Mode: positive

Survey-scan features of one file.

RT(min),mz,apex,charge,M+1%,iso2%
14.80,684.653,1.1e1,-,-,-
14.80,560.526,4.1e1,-,-,-
14.80,563.522,2.1e1,-,-,-
14.80,499.483,1.6e1,-,-,-
14.80,146.976,1.3e1,-,-,-
14.81,532.480,3.7e1,-,-,-
14.81,630.608,2.8e1,-,-,-
14.81,541.530,1.5e1,-,-,-
14.82,562.537,5.1e1,-,-,-
14.82,586.544,2.6e1,-,-,-
14.83,617.538,1.8e1,-,-,-
14.84,608.583,3.5e1,-,-,-
14.84,582.589,3.3e1,-,-,-
14.85,634.622,4.8e1,-,-,-
14.85,178.996,2.5e1,-,-,-
14.86,186.982,6.0e1,-,-,-
14.86,468.461,4.0e1,-,-,-
14.86,660.640,2.8e1,-,-,-
14.86,110.017,3.9e1,-,-,-
14.86,138.975,2.7e1,-,-,-
14.86,691.709,9.2e0,-,-,-
14.86,287.895,7.7e0,-,-,-
14.87,467.437,1.1e1,-,-,-
14.88,560.521,5.1e1,-,-,-
14.88,482.466,5.1e1,-,-,-
14.88,608.598,4.5e1,-,-,-
14.88,662.633,3.9e1,-,-,-
14.88,125.972,1.8e1,-,-,-
14.89,156.990,1.9e1,-,-,-
14.89,469.458,1.4e1,-,-,-
14.90,648.634,4.3e1,-,-,-
14.90,492.444,3.6e1,-,-,-
14.90,679.676,1.4e1,-,-,-
14.90,485.500,1.3e1,-,-,-
14.91,550.530,7.3e1,-,-,-
14.91,496.492,6.4e1,-,-,-
14.91,510.491,5.9e1,1,49,-
14.91,564.542,5.6e1,-,-,-
14.91,526.531,4.8e1,-,-,-
14.91,498.505,4.1e1,-,-,-
14.91,589.530,2.6e1,-,-,-
14.92,590.556,4.7e1,-,-,-
14.92,302.899,2.6e1,-,-,-
14.92,664.676,2.5e1,-,-,-
14.92,481.447,1.6e1,-,-,-
14.92,571.466,1.2e1,-,-,-
14.92,728.705,1.1e1,-,-,-
14.93,536.522,6.8e1,-,-,-
14.93,508.484,6.7e1,-,-,-
14.93,506.469,5.3e1,-,-,-
14.93,656.599,2.4e1,-,-,-
14.93,556.435,9.9e0,-,-,-
14.94,142.994,4.4e1,-,-,-
14.94,700.667,2.1e1,-,-,-
14.94,617.556,1.8e1,-,-,-
14.94,295.903,1.6e1,-,-,-
14.95,546.503,5.1e1,-,-,-
14.95,549.515,3.0e1,-,-,-
14.95,565.548,2.4e1,-,-,-
14.95,531.491,2.0e1,-,-,-
14.95,702.679,1.9e1,-,-,-
14.96,523.496,3.1e1,-,-,-
14.96,678.663,2.4e1,-,-,-
14.97,110.021,5.3e1,-,-,-
14.97,115.970,4.4e1,-,-,-
14.97,480.455,4.1e1,-,-,-
14.97,497.486,3.3e1,-,-,-
14.97,638.651,3.2e1,-,-,-
14.97,605.593,2.6e1,-,-,-
14.97,535.484,2.5e1,-,-,-
14.97,655.653,1.2e1,-,-,-
14.97,670.597,3.0e1,-,-,-
14.97,511.502,2.9e1,-,-,-
14.97,623.621,2.2e1,-,-,-
14.97,428.406,9.3e0,-,-,-
14.98,512.516,4.9e1,-,-,-
14.98,607.596,3.4e1,-,-,-
14.99,576.552,5.7e1,-,-,-
14.99,519.464,2.3e1,-,-,-
14.99,598.424,1.5e1,-,-,-
15.00,522.501,7.6e1,-,-,-
15.00,520.495,6.2e1,-,-,-
15.00,574.539,6.1e1,-,-,-
15.00,646.625,4.4e1,-,-,-
15.01,510.507,8.2e1,-,-,-
15.01,538.526,7.9e1,-,-,-
15.01,522.492,7.3e1,-,-,-
15.01,630.595,4.0e1,-,-,-
15.02,622.625,6.9e1,-,-,-
15.02,498.509,4.3e1,-,-,-
15.02,549.502,3.6e1,-,-,-
15.02,671.666,1.5e1,-,-,-
15.02,553.549,2.9e1,-,-,-
15.02,682.639,2.7e1,-,-,-
15.02,167.994,1.9e1,-,-,-
15.02,103.957,1.8e1,-,-,-
15.03,592.576,6.9e1,-,-,-
15.03,604.571,5.3e1,-,-,-
15.03,636.636,4.6e1,-,-,-
15.03,516.448,2.6e1,-,-,-
